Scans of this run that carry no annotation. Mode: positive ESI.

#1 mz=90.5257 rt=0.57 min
79.0179:100  88.0230:47

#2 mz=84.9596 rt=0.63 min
84.9596:100  85.0283:7  85.0396:11  85.0472:5  85.0646:7  85.0760:9  85.0840:3

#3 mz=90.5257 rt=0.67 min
79.0179:100  88.0230:37

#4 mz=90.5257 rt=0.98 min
79.0179:100  88.0040:5  88.0230:39

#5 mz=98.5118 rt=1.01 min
77.9988:8  87.0039:100  90.9475:12  96.0090:8

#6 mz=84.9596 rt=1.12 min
84.9596:100  85.0284:8  85.0397:8  85.0472:5  85.0760:12

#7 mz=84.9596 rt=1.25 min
84.9596:100  85.0284:6  85.0396:6  85.0471:5  85.0760:12

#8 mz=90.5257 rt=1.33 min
79.0179:100  88.0230:34

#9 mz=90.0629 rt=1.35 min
77.9989:2  79.0179:100  87.0040:16  88.0231:38  90.0631:10

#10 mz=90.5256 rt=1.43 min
79.0179:100  88.0231:37

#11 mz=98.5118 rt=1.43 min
77.9988:11  87.0040:100  90.9475:15  96.0091:9

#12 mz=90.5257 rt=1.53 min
79.0179:100  88.0231:42

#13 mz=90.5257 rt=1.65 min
79.0179:100  88.0230:36

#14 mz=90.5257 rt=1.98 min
79.0179:100  81.0338:3  88.0230:43

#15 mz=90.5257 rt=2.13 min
79.0180:100  88.0230:45

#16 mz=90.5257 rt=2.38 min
76.9740:3  79.0179:100  88.0230:40

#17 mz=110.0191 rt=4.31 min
77.9988:12  87.0040:100  90.9475:4  96.0092:9

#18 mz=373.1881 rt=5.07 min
99.0438:100  117.0543:14  284.1403:11

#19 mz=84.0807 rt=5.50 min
80.7143:3  84.0808:100

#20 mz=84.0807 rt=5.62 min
76.5649:5  84.0807:100

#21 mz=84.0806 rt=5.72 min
84.0443:100  84.0808:45

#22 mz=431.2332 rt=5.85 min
263.0461:76  319.1085:75  375.1713:100  431.2324:3

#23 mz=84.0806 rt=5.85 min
84.0443:100  84.0555:17  84.0807:66

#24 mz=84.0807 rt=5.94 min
75.4938:5  84.0808:100

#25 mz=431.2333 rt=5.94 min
263.0460:85  319.1085:80  375.1712:100  431.2321:3

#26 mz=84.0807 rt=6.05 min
78.9287:4  84.0808:100

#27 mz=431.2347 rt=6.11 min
263.0462:81  319.1087:74  375.1715:100

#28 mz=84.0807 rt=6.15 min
77.0929:5  84.0808:100

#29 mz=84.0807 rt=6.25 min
84.0444:100  84.0557:17  84.0639:14  84.0807:74

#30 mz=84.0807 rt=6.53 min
84.0444:86  84.0556:31  84.0638:20  84.0807:100

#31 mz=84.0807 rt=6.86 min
84.0444:46  84.0554:26  84.0637:16  84.0807:100

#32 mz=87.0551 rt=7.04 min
85.6592:2  87.0552:100  87.0630:21  87.0916:15

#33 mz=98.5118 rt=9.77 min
77.9988:10  81.0447:9  87.0040:100  90.9476:27  96.0091:10

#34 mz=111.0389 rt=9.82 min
77.9988:3  79.0179:6  87.0040:27  88.0041:100  90.9476:4  96.0093:2  97.0094:47  99.0133:4

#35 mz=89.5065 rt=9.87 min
77.9988:9  87.0040:100

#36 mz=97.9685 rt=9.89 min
77.9989:9  86.0063:10  87.0040:100  88.9521:2  90.9476:33  96.0091:7

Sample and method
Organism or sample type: Homo sapiens
MS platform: Q Exactive
Study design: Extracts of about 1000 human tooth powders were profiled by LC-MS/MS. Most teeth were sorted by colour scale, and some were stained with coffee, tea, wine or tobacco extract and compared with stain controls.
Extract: methanol-water (1:1)
Method: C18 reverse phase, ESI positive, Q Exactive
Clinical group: no disease reported
Material: tooth powder
Dataset: phase2 1000 teeth
Accession: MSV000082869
